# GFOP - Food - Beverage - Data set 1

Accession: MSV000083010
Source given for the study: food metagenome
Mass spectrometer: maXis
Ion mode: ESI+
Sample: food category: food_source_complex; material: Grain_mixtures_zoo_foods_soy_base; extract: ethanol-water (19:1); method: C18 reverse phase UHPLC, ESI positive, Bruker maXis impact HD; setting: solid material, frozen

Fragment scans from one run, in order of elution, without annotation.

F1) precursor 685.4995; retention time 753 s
683.5607 : 5%
619.5202 : 9%
618.5144 : 51%
617.5110 : 100%

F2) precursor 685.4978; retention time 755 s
683.5570 : 4%
619.5250 : 8%
618.5148 : 43%
617.5106 : 100%
90.9766 : 5%

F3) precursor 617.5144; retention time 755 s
617.5101 : 100%
558.0150 : 9%
540.0061 : 18%
477.9887 : 15%

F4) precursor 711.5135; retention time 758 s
645.5273 : 12%
644.5304 : 44%
643.5259 : 100%

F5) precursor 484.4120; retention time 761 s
484.4157 : 100%
219.1212 : 4%
218.1169 : 16%

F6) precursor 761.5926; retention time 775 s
761.5910 : 100%
759.5096 : 1%
758.5547 : 1%
573.4855 : 1%
551.5062 : 4%
506.3565 : 2%
505.3515 : 8%
483.3640 : 2%
212.0952 : 2%
211.0947 : 7%
101.0702 : 2%

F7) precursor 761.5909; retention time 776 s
761.5920 : 100%
573.4813 : 2%
553.5152 : 1%
552.5015 : 2%
551.5054 : 4%
506.3490 : 2%
505.3492 : 11%
484.3746 : 2%
483.3707 : 2%
239.2339 : 1%
227.1270 : 3%
212.0991 : 1%
211.0919 : 7%
101.0699 : 1%

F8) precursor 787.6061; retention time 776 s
787.6077 : 100%
786.0099 : 2%
785.5795 : 3%
785.5101 : 3%
784.5798 : 4%
783.5840 : 1%
599.5029 : 3%
578.5229 : 2%
577.5178 : 2%
531.3647 : 6%
506.3512 : 1%
505.3438 : 4%
211.0958 : 2%
184.0736 : 2%
